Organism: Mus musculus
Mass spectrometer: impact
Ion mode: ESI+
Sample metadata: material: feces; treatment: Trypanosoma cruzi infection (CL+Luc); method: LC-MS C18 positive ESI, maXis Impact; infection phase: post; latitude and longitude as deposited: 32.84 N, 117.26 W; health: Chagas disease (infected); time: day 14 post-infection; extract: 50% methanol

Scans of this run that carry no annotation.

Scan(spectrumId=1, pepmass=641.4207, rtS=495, peaks=[
    (87.0505, 2),
    (117.0974, 4),
    (175.1389, 3),
    (233.1784, 2),
    (389.2499, 2),
    (447.2529, 3),
    (612.4179, 4),
    (612.9179, 2),
    (613.4230, 2),
    (641.4194, 100)
])

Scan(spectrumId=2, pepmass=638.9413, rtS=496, peaks=[
    (115.0819, 43),
    (117.0967, 100),
    (175.1374, 52),
    (389.2129, 44),
    (505.3004, 67),
    (563.3442, 41),
    (612.4205, 47),
    (612.9138, 84),
    (635.4314, 60),
    (635.7356, 69)
])

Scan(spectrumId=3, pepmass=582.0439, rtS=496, peaks=[
    (117.0993, 13),
    (175.1384, 13),
    (313.2033, 10),
    (331.2130, 15),
    (389.2572, 13),
    (397.3717, 19),
    (447.2956, 13),
    (505.3363, 12),
    (580.0350, 12),
    (582.0410, 100)
])

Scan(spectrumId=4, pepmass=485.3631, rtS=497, peaks=[
    (483.3839, 22),
    (485.3615, 100)
])

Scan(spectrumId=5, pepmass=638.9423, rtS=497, peaks=[
    (117.0975, 100),
    (175.1371, 54),
    (233.1802, 54),
    (389.2229, 42),
    (581.2466, 50),
    (612.4179, 69),
    (612.9189, 58),
    (635.4246, 60),
    (635.7381, 39),
    (635.9285, 57)
])

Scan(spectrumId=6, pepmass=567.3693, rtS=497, peaks=[
    (117.0968, 7),
    (175.1364, 7),
    (233.1805, 8),
    (313.2035, 13),
    (389.2593, 21),
    (447.2934, 10),
    (553.3214, 8),
    (565.3661, 7),
    (565.6981, 8),
    (567.3676, 100)
])

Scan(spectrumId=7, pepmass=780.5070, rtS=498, peaks=[
    (117.0973, 8),
    (157.1081, 3),
    (157.1275, 3),
    (175.1386, 6),
    (233.1805, 3),
    (313.2030, 3),
    (389.2528, 3),
    (447.2903, 3),
    (493.2604, 3),
    (780.5054, 100)
])

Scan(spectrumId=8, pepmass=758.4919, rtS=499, peaks=[
    (103.0449, 2),
    (115.0803, 2),
    (117.0975, 6),
    (157.1093, 4),
    (175.1377, 6),
    (186.1289, 5),
    (389.2526, 3),
    (507.2828, 3),
    (623.3568, 2),
    (758.4918, 100)
])

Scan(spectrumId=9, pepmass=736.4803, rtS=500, peaks=[
    (103.0453, 3),
    (117.0974, 7),
    (175.1370, 7),
    (233.1789, 3),
    (313.2036, 3),
    (389.2547, 3),
    (405.2124, 3),
    (447.2968, 3),
    (579.3372, 3),
    (736.4796, 100)
])

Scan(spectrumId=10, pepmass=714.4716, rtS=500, peaks=[
    (117.0967, 5),
    (175.1379, 4),
    (186.1290, 2),
    (233.1776, 3),
    (389.2559, 3),
    (477.2664, 3),
    (651.3917, 2),
    (685.4703, 2),
    (709.4323, 2),
    (714.4666, 100)
])

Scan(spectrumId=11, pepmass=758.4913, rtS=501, peaks=[
    (99.0882, 4),
    (117.0971, 9),
    (175.1379, 6),
    (186.1292, 3),
    (233.1801, 3),
    (389.2565, 4),
    (391.1945, 3),
    (447.2954, 4),
    (449.2383, 3),
    (758.4919, 100)
])

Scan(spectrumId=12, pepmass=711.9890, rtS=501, peaks=[
    (99.0870, 27),
    (103.0460, 28),
    (117.0972, 100),
    (157.1088, 36),
    (175.1383, 80),
    (233.1807, 36),
    (313.1987, 28),
    (361.1873, 29),
    (535.3132, 36),
    (708.4658, 27)
])

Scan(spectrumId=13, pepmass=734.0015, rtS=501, peaks=[
    (117.0973, 100),
    (157.1277, 34),
    (175.1393, 87),
    (233.1799, 58),
    (389.2537, 35),
    (405.2143, 38),
    (637.3751, 35),
    (695.4159, 39),
    (730.4941, 88),
    (731.0009, 43)
])

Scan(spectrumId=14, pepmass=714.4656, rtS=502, peaks=[
    (103.0456, 2),
    (117.0972, 5),
    (157.1100, 3),
    (175.1385, 4),
    (186.1296, 2),
    (389.2572, 3),
    (419.2258, 3),
    (477.2720, 3),
    (535.3121, 2),
    (714.4659, 100)
])

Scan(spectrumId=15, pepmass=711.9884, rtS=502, peaks=[
    (103.0452, 38),
    (117.0972, 100),
    (157.1288, 37),
    (175.1380, 80),
    (186.1285, 39),
    (233.1790, 42),
    (389.2498, 47),
    (477.2709, 36),
    (708.4726, 60),
    (709.4444, 50)
])

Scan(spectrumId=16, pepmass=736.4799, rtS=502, peaks=[
    (117.0974, 11),
    (157.1275, 3),
    (175.1378, 4),
    (186.1298, 3),
    (233.1781, 3),
    (313.2011, 3),
    (447.2982, 3),
    (463.2560, 3),
    (695.4183, 4),
    (736.4792, 100)
])

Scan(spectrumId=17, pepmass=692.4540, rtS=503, peaks=[
    (99.0877, 2),
    (103.0460, 3),
    (117.0967, 4),
    (175.1366, 3),
    (233.1762, 2),
    (375.2000, 2),
    (433.2463, 2),
    (607.3680, 3),
    (665.4082, 2),
    (692.4526, 100)
])

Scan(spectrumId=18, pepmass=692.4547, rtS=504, peaks=[
    (103.0462, 2),
    (117.0967, 5),
    (175.1389, 6),
    (375.2035, 2),
    (389.2498, 3),
    (433.2412, 3),
    (607.3625, 2),
    (665.4124, 2),
    (689.4449, 2),
    (692.4543, 100)
])

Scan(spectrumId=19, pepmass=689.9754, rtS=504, peaks=[
    (103.0454, 62),
    (117.0978, 100),
    (157.1095, 29),
    (175.1398, 71),
    (313.2027, 30),
    (389.2506, 26),
    (433.2418, 35),
    (491.2872, 26),
    (665.4102, 46),
    (686.4652, 47)
])

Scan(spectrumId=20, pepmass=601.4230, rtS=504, peaks=[
    (117.0970, 78),
    (133.0917, 61),
    (175.1374, 73),
    (313.2058, 38),
    (389.2555, 59),
    (447.2935, 94),
    (505.3356, 100),
    (563.3815, 53),
    (599.3859, 47),
    (599.6946, 45)
])

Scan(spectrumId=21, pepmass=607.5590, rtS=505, peaks=[
    (109.1075, 13),
    (149.1383, 16),
    (163.1545, 13),
    (175.1425, 16),
    (203.1860, 16),
    (257.2305, 19),
    (285.2616, 18),
    (369.3536, 100),
    (370.3585, 26),
    (606.0552, 20)
])

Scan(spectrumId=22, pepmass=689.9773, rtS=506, peaks=[
    (117.0964, 45),
    (133.0914, 23),
    (157.1255, 36),
    (175.1378, 54),
    (184.0747, 32),
    (313.2039, 25),
    (375.1971, 26),
    (665.4105, 30),
    (686.4642, 100),
    (686.9617, 49)
])

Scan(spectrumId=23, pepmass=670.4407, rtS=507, peaks=[
    (117.0981, 6),
    (175.1379, 5),
    (233.1831, 2),
    (389.2181, 3),
    (447.2585, 3),
    (505.3047, 3),
    (563.3375, 3),
    (621.3784, 4),
    (641.4356, 4),
    (670.4395, 100)
])

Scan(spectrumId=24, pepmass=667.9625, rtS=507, peaks=[
    (117.0983, 39),
    (157.1071, 32),
    (175.1388, 42),
    (389.2527, 30),
    (505.3266, 34),
    (641.4362, 35),
    (641.9421, 34),
    (664.7692, 73),
    (665.1047, 100),
    (665.4333, 75)
])

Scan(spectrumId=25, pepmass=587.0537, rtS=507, peaks=[
    (117.0988, 21),
    (175.1390, 9),
    (313.2026, 7),
    (389.2556, 17),
    (447.2962, 17),
    (462.2897, 7),
    (584.3835, 25),
    (584.8852, 17),
    (585.3922, 10),
    (587.0491, 100)
])

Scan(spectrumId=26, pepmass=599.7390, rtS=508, peaks=[
    (117.0974, 100),
    (175.1379, 36),
    (313.2026, 38),
    (331.2125, 29),
    (389.2576, 76),
    (447.2959, 45),
    (505.3387, 46),
    (506.3428, 33),
    (563.3793, 49),
    (597.3482, 50)
])

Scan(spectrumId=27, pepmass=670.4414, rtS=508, peaks=[
    (117.0970, 7),
    (175.1391, 4),
    (313.2005, 2),
    (389.2196, 3),
    (389.2543, 2),
    (447.2597, 3),
    (621.3801, 2),
    (641.4377, 3),
    (641.9339, 3),
    (670.4402, 100)
])

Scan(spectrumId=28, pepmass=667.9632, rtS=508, peaks=[
    (117.0988, 30),
    (175.1378, 22),
    (389.2173, 18),
    (563.3332, 21),
    (641.4346, 19),
    (664.4604, 26),
    (664.7632, 88),
    (665.0995, 100),
    (665.4329, 63),
    (665.7695, 38)
])

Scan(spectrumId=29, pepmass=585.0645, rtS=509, peaks=[
    (117.0983, 92),
    (133.0912, 70),
    (175.1386, 100),
    (313.2035, 55),
    (389.2521, 79),
    (437.2443, 60),
    (447.2961, 87),
    (553.3243, 48),
    (563.3791, 53),
    (583.3952, 51)
])

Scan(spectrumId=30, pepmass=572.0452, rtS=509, peaks=[
    (117.0978, 18),
    (175.1383, 9),
    (331.2089, 7),
    (389.2546, 16),
    (393.2098, 10),
    (447.2985, 16),
    (505.3350, 8),
    (509.2927, 8),
    (567.3356, 9),
    (572.0405, 100)
])

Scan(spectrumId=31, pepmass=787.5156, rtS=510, peaks=[
    (117.0971, 9),
    (157.1084, 3),
    (175.1376, 6),
    (186.1292, 3),
    (233.1805, 3),
    (389.2554, 4),
    (391.2002, 3),
    (447.2931, 4),
    (739.4454, 4),
    (787.5141, 100)
])

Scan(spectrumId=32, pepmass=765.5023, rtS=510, peaks=[
    (117.0970, 9),
    (157.1069, 3),
    (175.1381, 5),
    (186.1295, 3),
    (233.1796, 3),
    (389.2528, 3),
    (447.2930, 4),
    (579.3333, 3),
    (637.3790, 4),
    (765.5013, 100)
])

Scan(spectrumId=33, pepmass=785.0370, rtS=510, peaks=[
    (115.0824, 33),
    (117.0966, 100),
    (175.1375, 80),
    (233.1788, 35),
    (389.2545, 28),
    (681.4055, 30),
    (739.4480, 28),
    (781.0208, 34),
    (781.5177, 64),
    (782.0284, 36)
])

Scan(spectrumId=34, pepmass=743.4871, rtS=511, peaks=[
    (115.0821, 3),
    (117.0978, 7),
    (157.1286, 3),
    (175.1382, 6),
    (186.1295, 4),
    (389.2544, 4),
    (419.2292, 3),
    (447.2953, 3),
    (709.4322, 3),
    (743.4882, 100)
])

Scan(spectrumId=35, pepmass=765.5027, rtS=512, peaks=[
    (117.0971, 10),
    (157.1270, 3),
    (175.1388, 5),
    (186.1297, 4),
    (233.1797, 3),
    (389.2543, 5),
    (447.2911, 3),
    (505.3343, 3),
    (753.4603, 4),
    (765.5001, 100)
])

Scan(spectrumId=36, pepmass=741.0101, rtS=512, peaks=[
    (99.0866, 51),
    (117.0974, 100),
    (175.1375, 88),
    (233.1785, 56),
    (313.1984, 43),
    (389.2542, 44),
    (447.2968, 46),
    (477.2675, 43),
    (535.3104, 44),
    (737.4886, 41)
])

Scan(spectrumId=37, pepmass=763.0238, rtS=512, peaks=[
    (117.0976, 100),
    (157.1082, 28),
    (157.1270, 28),
    (175.1390, 71),
    (186.1280, 32),
    (233.1796, 43),
    (313.1991, 27),
    (389.2553, 29),
    (753.4631, 38),
    (759.5123, 51)
])

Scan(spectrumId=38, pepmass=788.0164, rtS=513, peaks=[
    (99.0870, 5),
    (117.0972, 18),
    (157.1104, 5),
    (175.1384, 9),
    (186.1280, 6),
    (233.1791, 6),
    (389.2533, 5),
    (739.4462, 5),
    (786.5045, 7),
    (788.0145, 100)
])

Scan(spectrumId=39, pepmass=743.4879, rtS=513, peaks=[
    (117.0970, 7),
    (157.1094, 3),
    (175.1373, 4),
    (186.1291, 3),
    (389.2543, 4),
    (447.2940, 3),
    (535.3087, 3),
    (593.3515, 3),
    (709.4297, 3),
    (743.4877, 100)
])

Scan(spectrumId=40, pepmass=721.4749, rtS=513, peaks=[
    (117.0972, 3),
    (175.1378, 5),
    (186.1285, 3),
    (233.1779, 3),
    (389.2527, 4),
    (433.2426, 3),
    (447.2949, 3),
    (549.3210, 3),
    (607.3641, 3),
    (721.4751, 100)
])

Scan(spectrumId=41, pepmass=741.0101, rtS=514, peaks=[
    (87.0518, 36),
    (117.0969, 82),
    (157.1268, 42),
    (175.1378, 100),
    (186.1283, 40),
    (233.1787, 68),
    (389.2534, 41),
    (447.2977, 43),
    (651.3928, 47),
    (737.4999, 72)
])

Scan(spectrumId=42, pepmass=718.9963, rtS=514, peaks=[
    (103.0457, 51),
    (117.0970, 100),
    (157.1075, 32),
    (175.1376, 69),
    (233.1800, 50),
    (389.2528, 27),
    (491.2832, 27),
    (607.3694, 42),
    (665.4106, 27),
    (715.4819, 29)
])

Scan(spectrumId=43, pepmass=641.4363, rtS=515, peaks=[
    (117.0977, 5),
    (175.1376, 5),
    (313.2032, 3),
    (331.2122, 3),
    (389.2530, 4),
    (447.2958, 7),
    (505.3374, 5),
    (563.3795, 5),
    (621.4191, 3),
    (641.4370, 100)
])

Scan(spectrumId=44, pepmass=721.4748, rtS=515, peaks=[
    (103.0454, 3),
    (117.0973, 4),
    (157.1078, 4),
    (175.1381, 4),
    (233.1789, 3),
    (375.2027, 3),
    (433.2442, 3),
    (447.2982, 3),
    (607.3665, 3),
    (721.4752, 100)
])

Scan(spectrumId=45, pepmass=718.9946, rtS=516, peaks=[
    (99.0881, 42),
    (103.0449, 38),
    (117.0975, 100),
    (175.1367, 85),
    (389.2576, 41),
    (433.2376, 46),
    (447.2947, 62),
    (491.2834, 39),
    (549.3286, 55),
    (715.4844, 82)
])

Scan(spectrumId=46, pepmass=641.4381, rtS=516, peaks=[
    (117.0973, 6),
    (175.1370, 4),
    (233.1801, 3),
    (313.2025, 2),
    (331.2097, 2),
    (389.2527, 5),
    (447.2943, 6),
    (505.3355, 5),
    (563.3786, 4),
    (641.4367, 100)
])

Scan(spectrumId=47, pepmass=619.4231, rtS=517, peaks=[
    (115.0822, 39),
    (117.0974, 92),
    (133.0935, 55),
    (175.1387, 87),
    (313.2009, 43),
    (389.2530, 100),
    (447.2935, 91),
    (505.3315, 54),
    (539.3051, 44),
    (563.3767, 38)
])

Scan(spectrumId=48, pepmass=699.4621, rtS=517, peaks=[
    (99.0882, 3),
    (117.0620, 3),
    (117.0963, 7),
    (175.1381, 6),
    (233.1789, 3),
    (389.2163, 3),
    (389.2545, 3),
    (447.2893, 3),
    (563.3406, 3),
    (699.4602, 100)
])

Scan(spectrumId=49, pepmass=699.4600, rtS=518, peaks=[
    (117.0978, 4),
    (389.2168, 3),
    (389.2544, 5),
    (447.2959, 3),
    (505.3045, 3),
    (621.3792, 3),
    (670.4474, 3),
    (670.9641, 3),
    (697.4174, 3),
    (699.4603, 100)
])

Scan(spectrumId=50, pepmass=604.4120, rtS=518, peaks=[
    (115.0791, 41),
    (117.0967, 100),
    (133.0906, 35),
    (175.1374, 46),
    (177.1183, 31),
    (389.2533, 81),
    (447.2953, 51),
    (505.3333, 50),
    (563.3784, 37),
    (601.7157, 31)
])

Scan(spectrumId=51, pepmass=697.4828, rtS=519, peaks=[
    (117.0965, 100),
    (175.1387, 64),
    (233.1796, 43),
    (389.2198, 50),
    (389.2541, 45),
    (447.2703, 46),
    (505.3017, 39),
    (563.3487, 40),
    (670.4664, 35),
    (670.9550, 43)
])

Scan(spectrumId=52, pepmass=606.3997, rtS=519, peaks=[
    (117.0973, 13),
    (175.1364, 8),
    (331.2138, 8),
    (389.2535, 12),
    (437.2382, 8),
    (447.2952, 9),
    (563.3816, 10),
    (603.4100, 11),
    (604.3674, 8),
    (606.3983, 100)
])

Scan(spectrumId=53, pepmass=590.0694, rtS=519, peaks=[
    (99.0880, 44),
    (117.0961, 100),
    (175.1377, 67),
    (331.2104, 53),
    (389.2494, 63),
    (447.2988, 92),
    (505.3348, 68),
    (509.2947, 48),
    (527.3373, 42),
    (567.3401, 67)
])

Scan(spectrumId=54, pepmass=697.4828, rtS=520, peaks=[
    (115.0817, 36),
    (117.0973, 100),
    (175.1373, 63),
    (233.1798, 32),
    (447.2583, 33),
    (447.2981, 36),
    (505.3333, 36),
    (563.3493, 30),
    (670.4618, 31),
    (670.9628, 36)
])

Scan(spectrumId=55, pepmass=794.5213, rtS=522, peaks=[
    (117.0970, 7),
    (157.1100, 3),
    (175.1376, 6),
    (186.1303, 3),
    (233.1803, 3),
    (389.2537, 4),
    (447.2950, 4),
    (505.3328, 3),
    (637.3807, 3),
    (794.5214, 100)
])

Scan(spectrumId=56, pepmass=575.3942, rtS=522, peaks=[
    (99.0863, 34),
    (117.0985, 49),
    (175.1383, 60),
    (313.2029, 47),
    (349.1869, 54),
    (389.2539, 74),
    (447.2929, 88),
    (505.3324, 100),
    (523.3093, 39),
    (563.3758, 85)
])

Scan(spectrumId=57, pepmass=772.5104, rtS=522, peaks=[
    (117.0966, 7),
    (157.1288, 3),
    (175.1385, 5),
    (186.1295, 4),
    (233.1820, 3),
    (389.2543, 3),
    (447.2938, 4),
    (593.3494, 3),
    (709.4333, 4),
    (772.5079, 100)
])

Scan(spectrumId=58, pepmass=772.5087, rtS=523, peaks=[
    (117.0974, 8),
    (175.1383, 5),
    (186.1304, 3),
    (233.1779, 3),
    (389.2536, 3),
    (447.2939, 3),
    (593.3517, 3),
    (709.4357, 4),
    (767.4779, 3),
    (772.5085, 100)
])

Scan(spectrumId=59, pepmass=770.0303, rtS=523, peaks=[
    (99.0865, 45),
    (115.0810, 43),
    (117.0970, 100),
    (157.1290, 44),
    (175.1369, 64),
    (233.1780, 52),
    (389.2538, 60),
    (447.2938, 50),
    (766.5170, 40),
    (767.4780, 46)
])

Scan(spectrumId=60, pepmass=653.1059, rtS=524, peaks=[
    (115.0803, 60),
    (117.0973, 83),
    (133.0923, 100),
    (175.1395, 86),
    (389.2520, 53),
    (447.3010, 49),
    (505.3357, 49),
    (595.4073, 52),
    (650.0873, 65),
    (650.4216, 89)
])

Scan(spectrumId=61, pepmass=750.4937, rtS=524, peaks=[
    (117.0966, 5),
    (175.1379, 5),
    (186.1285, 4),
    (447.2946, 3),
    (505.3378, 3),
    (747.4848, 13),
    (747.8197, 13),
    (748.1544, 8),
    (748.4895, 5),
    (750.4955, 100)
])

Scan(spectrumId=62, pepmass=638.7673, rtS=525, peaks=[
    (99.0876, 89),
    (117.0972, 100),
    (133.0941, 59),
    (175.1386, 85),
    (177.1197, 59),
    (233.1795, 59),
    (389.2561, 99),
    (447.2979, 86),
    (621.4183, 65),
    (635.7463, 65)
])

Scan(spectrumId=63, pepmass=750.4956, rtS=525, peaks=[
    (117.0976, 5),
    (175.1383, 6),
    (389.2533, 4),
    (433.2447, 3),
    (607.3614, 3),
    (747.4884, 11),
    (747.8245, 12),
    (748.1552, 10),
    (748.4876, 4),
    (750.4941, 100)
])

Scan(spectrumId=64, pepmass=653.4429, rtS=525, peaks=[
    (117.0966, 100),
    (133.0910, 49),
    (157.1283, 42),
    (175.1367, 94),
    (331.2126, 41),
    (389.2559, 82),
    (447.2944, 71),
    (505.3374, 61),
    (563.3798, 41),
    (583.3334, 36)
])

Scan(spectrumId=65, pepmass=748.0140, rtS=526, peaks=[
    (99.0891, 39),
    (117.0977, 72),
    (157.1269, 55),
    (175.1395, 73),
    (233.1790, 33),
    (744.4941, 41),
    (744.8505, 79),
    (745.1862, 100),
    (745.5191, 91),
    (745.8477, 45)
])

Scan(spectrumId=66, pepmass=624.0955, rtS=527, peaks=[
    (99.0878, 35),
    (117.0957, 63),
    (175.1390, 46),
    (389.2550, 54),
    (447.2947, 50),
    (563.3705, 35),
    (620.7397, 32),
    (621.0670, 34),
    (621.4149, 37),
    (622.0305, 100)
])

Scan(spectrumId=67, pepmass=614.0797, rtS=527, peaks=[
    (117.0978, 15),
    (389.2579, 12),
    (447.2969, 9),
    (505.3307, 9),
    (610.7353, 77),
    (611.0694, 100),
    (611.4059, 68),
    (611.7388, 23),
    (612.0718, 14),
    (612.4061, 12)
])

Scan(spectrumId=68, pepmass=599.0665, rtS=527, peaks=[
    (117.0967, 38),
    (175.1378, 20),
    (331.2115, 19),
    (389.2546, 27),
    (447.2977, 33),
    (505.3369, 22),
    (596.0585, 100),
    (596.3915, 90),
    (596.7288, 46),
    (597.0577, 27)
])

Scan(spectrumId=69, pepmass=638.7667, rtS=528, peaks=[
    (117.0970, 100),
    (133.0914, 46),
    (175.1389, 48),
    (331.2148, 46),
    (389.2537, 69),
    (447.2957, 86),
    (481.2564, 43),
    (505.3385, 81),
    (563.3785, 65),
    (597.3461, 47)
])

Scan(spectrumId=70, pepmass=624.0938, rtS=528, peaks=[
    (117.0972, 49),
    (133.0918, 48),
    (175.1372, 55),
    (389.2518, 67),
    (437.2362, 39),
    (447.2958, 67),
    (505.3362, 38),
    (563.3734, 47),
    (621.4164, 50),
    (622.0288, 100)
])

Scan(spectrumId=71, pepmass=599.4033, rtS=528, peaks=[
    (117.0976, 26),
    (313.2017, 13),
    (363.1666, 17),
    (389.2550, 14),
    (447.2971, 22),
    (596.0578, 96),
    (596.3962, 100),
    (596.7269, 81),
    (597.0567, 27),
    (597.3983, 13)
])

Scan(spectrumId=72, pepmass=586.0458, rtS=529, peaks=[
    (117.0972, 12),
    (175.1359, 8),
    (299.1427, 30),
    (389.2539, 19),
    (447.2985, 12),
    (505.3408, 9),
    (563.3765, 6),
    (582.8749, 17),
    (583.3740, 13),
    (586.0430, 100)
])

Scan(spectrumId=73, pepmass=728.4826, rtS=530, peaks=[
    (117.0975, 11),
    (175.1382, 6),
    (233.1790, 4),
    (389.2531, 4),
    (447.2907, 5),
    (505.3291, 4),
    (563.3458, 3),
    (679.4188, 3),
    (703.7924, 3),
    (728.4827, 100)
])

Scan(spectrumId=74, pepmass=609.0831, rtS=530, peaks=[
    (115.0812, 41),
    (117.0971, 93),
    (157.1263, 45),
    (175.1377, 80),
    (389.2557, 69),
    (393.2107, 61),
    (447.2942, 100),
    (505.3350, 69),
    (563.3732, 46),
    (606.0617, 60)
])

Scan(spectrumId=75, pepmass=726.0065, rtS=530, peaks=[
    (115.0816, 40),
    (117.0971, 100),
    (157.1273, 34),
    (175.1378, 79),
    (389.2165, 36),
    (389.2528, 48),
    (447.2964, 41),
    (563.3467, 37),
    (679.4312, 36),
    (722.4916, 50)
])

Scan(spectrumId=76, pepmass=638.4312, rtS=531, peaks=[
    (115.0818, 16),
    (117.0971, 16),
    (389.2534, 22),
    (447.2866, 21),
    (505.3345, 19),
    (634.7385, 16),
    (635.0757, 100),
    (635.4116, 96),
    (635.7438, 40),
    (636.0748, 16)
])

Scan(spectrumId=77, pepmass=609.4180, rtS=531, peaks=[
    (117.0973, 61),
    (133.0916, 33),
    (175.1382, 48),
    (313.2038, 67),
    (331.2103, 35),
    (389.2513, 100),
    (393.2132, 77),
    (447.2951, 73),
    (448.2979, 38),
    (505.3327, 83)
])

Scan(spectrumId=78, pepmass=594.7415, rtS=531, peaks=[
    (117.0974, 100),
    (175.1377, 64),
    (313.2029, 46),
    (331.2083, 39),
    (389.2528, 63),
    (447.2945, 78),
    (505.3370, 86),
    (523.3128, 36),
    (563.3725, 48),
    (591.3812, 42)
])

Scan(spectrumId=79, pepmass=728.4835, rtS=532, peaks=[
    (115.0811, 5),
    (117.0974, 11),
    (157.1284, 4),
    (175.1372, 7),
    (186.1287, 5),
    (389.2229, 3),
    (389.2556, 4),
    (447.2921, 5),
    (563.3486, 3),
    (728.4815, 100)
])

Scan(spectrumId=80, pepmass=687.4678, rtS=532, peaks=[
    (99.0870, 70),
    (117.0973, 86),
    (133.0913, 100),
    (144.0825, 59),
    (175.1383, 86),
    (177.1176, 75),
    (233.1792, 66),
    (447.2885, 64),
    (629.4237, 64),
    (684.9604, 57)
])

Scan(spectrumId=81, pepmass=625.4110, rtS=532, peaks=[
    (117.0973, 14),
    (133.0910, 10),
    (175.1379, 18),
    (313.2035, 10),
    (389.2520, 10),
    (437.2355, 10),
    (447.2948, 17),
    (622.0294, 20),
    (623.7068, 13),
    (625.4109, 100)
])

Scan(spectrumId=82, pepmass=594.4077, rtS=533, peaks=[
    (117.0962, 58),
    (157.1277, 44),
    (175.1372, 40),
    (313.1989, 41),
    (349.1846, 58),
    (389.2525, 100),
    (447.2973, 89),
    (505.3348, 78),
    (563.3717, 49),
    (591.3790, 44)
])

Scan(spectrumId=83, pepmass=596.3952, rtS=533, peaks=[
    (117.0970, 12),
    (175.1366, 8),
    (331.2121, 7),
    (389.2538, 16),
    (447.2971, 15),
    (448.3029, 6),
    (505.3336, 12),
    (563.3763, 10),
    (581.3522, 7),
    (596.3935, 100)
])

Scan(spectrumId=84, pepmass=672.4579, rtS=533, peaks=[
    (115.0816, 4),
    (117.0969, 13),
    (133.0927, 10),
    (175.1385, 7),
    (177.1176, 4),
    (233.1783, 5),
    (447.2910, 5),
    (669.4478, 22),
    (669.9518, 11),
    (670.4575, 100)
])

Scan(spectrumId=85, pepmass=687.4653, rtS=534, peaks=[
    (117.0961, 100),
    (133.0909, 48),
    (175.1344, 49),
    (233.1802, 34),
    (389.2545, 47),
    (447.2923, 53),
    (621.4186, 36),
    (629.7610, 44),
    (630.0899, 38),
    (685.3998, 37)
])

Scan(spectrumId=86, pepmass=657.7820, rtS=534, peaks=[
    (117.0965, 90),
    (133.0912, 94),
    (175.1372, 67),
    (177.1170, 52),
    (233.1788, 43),
    (389.2500, 59),
    (447.2947, 55),
    (654.7618, 100),
    (655.0945, 97),
    (655.4301, 56)
])

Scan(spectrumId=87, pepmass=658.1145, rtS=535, peaks=[
    (87.0510, 34),
    (117.0973, 100),
    (133.0924, 94),
    (175.1388, 49),
    (233.1780, 45),
    (389.2540, 37),
    (447.2945, 50),
    (505.3307, 45),
    (563.3737, 35),
    (655.4347, 34)
])

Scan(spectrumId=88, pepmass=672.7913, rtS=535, peaks=[
    (99.0882, 8),
    (117.0969, 18),
    (133.0921, 10),
    (175.1376, 9),
    (389.2521, 11),
    (447.2952, 8),
    (669.4470, 16),
    (669.9512, 8),
    (670.4592, 100),
    (670.9603, 72)
])

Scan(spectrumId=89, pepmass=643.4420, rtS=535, peaks=[
    (117.0971, 64),
    (133.0914, 58),
    (175.1380, 79),
    (177.1176, 35),
    (389.2511, 45),
    (447.2939, 47),
    (640.0894, 52),
    (640.4236, 100),
    (640.7508, 57),
    (641.4337, 46)
])

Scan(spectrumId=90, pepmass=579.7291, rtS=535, peaks=[
    (117.0969, 78),
    (175.1369, 36),
    (299.1411, 50),
    (331.2143, 58),
    (363.2057, 42),
    (389.2534, 100),
    (425.2667, 41),
    (447.2909, 92),
    (505.3369, 79),
    (576.3752, 38)
])

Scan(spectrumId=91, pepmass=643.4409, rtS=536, peaks=[
    (117.0966, 74),
    (133.0921, 58),
    (175.1378, 83),
    (177.1175, 48),
    (233.1781, 35),
    (389.2510, 44),
    (447.2916, 39),
    (505.3337, 50),
    (640.0897, 51),
    (640.4193, 100)
])

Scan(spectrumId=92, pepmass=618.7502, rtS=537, peaks=[
    (117.0970, 23),
    (175.1371, 35),
    (313.2018, 26),
    (389.2561, 32),
    (447.2993, 31),
    (563.3776, 26),
    (615.4069, 58),
    (615.7393, 100),
    (616.0719, 54),
    (616.4069, 26)
])

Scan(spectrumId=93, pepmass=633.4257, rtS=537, peaks=[
    (117.0977, 12),
    (175.1375, 11),
    (447.2941, 10),
    (505.3338, 12),
    (563.3787, 7),
    (630.0813, 68),
    (630.4159, 100),
    (630.7487, 57),
    (631.0806, 22),
    (631.4183, 9)
])

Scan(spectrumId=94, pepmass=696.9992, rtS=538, peaks=[
    (117.0971, 100),
    (157.1275, 37),
    (175.1378, 67),
    (233.1786, 57),
    (331.2104, 35),
    (389.2540, 85),
    (447.2941, 85),
    (505.3385, 75),
    (563.3782, 48),
    (621.4185, 52)
])

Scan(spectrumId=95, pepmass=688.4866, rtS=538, peaks=[
    (99.0872, 42),
    (117.0975, 100),
    (175.1367, 76),
    (233.1791, 45),
    (389.2542, 73),
    (447.2919, 86),
    (505.3339, 47),
    (563.3762, 55),
    (686.4518, 65),
    (686.9564, 51)
])

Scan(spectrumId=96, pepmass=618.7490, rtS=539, peaks=[
    (117.0969, 19),
    (133.0911, 7),
    (175.1397, 13),
    (389.2546, 14),
    (447.2932, 15),
    (563.3740, 8),
    (615.4078, 63),
    (615.7404, 100),
    (616.0751, 56),
    (616.4125, 19)
])

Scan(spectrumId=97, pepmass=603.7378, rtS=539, peaks=[
    (117.0968, 80),
    (175.1368, 57),
    (319.1403, 34),
    (331.2137, 35),
    (377.1787, 38),
    (389.2517, 51),
    (447.2921, 50),
    (600.7307, 100),
    (601.0616, 98),
    (601.4013, 75)
])

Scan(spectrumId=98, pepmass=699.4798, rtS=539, peaks=[
    (117.0972, 9),
    (175.1391, 5),
    (233.1790, 3),
    (331.2136, 3),
    (389.2536, 6),
    (447.2953, 8),
    (505.3379, 8),
    (563.3767, 4),
    (621.4182, 4),
    (699.4797, 100)
])

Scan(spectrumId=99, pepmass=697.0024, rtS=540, peaks=[
    (117.0975, 100),
    (175.1379, 68),
    (389.2538, 50),
    (447.2953, 60),
    (505.3378, 46),
    (563.3787, 53),
    (693.4567, 76),
    (693.7900, 85),
    (694.1250, 82),
    (694.4618, 38)
])

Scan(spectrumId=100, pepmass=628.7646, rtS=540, peaks=[
    (87.0511, 43),
    (115.0819, 48),
    (117.0976, 100),
    (133.0914, 54),
    (175.1387, 75),
    (389.2560, 48),
    (447.2956, 73),
    (505.3349, 68),
    (563.3780, 57),
    (625.3842, 54)
])
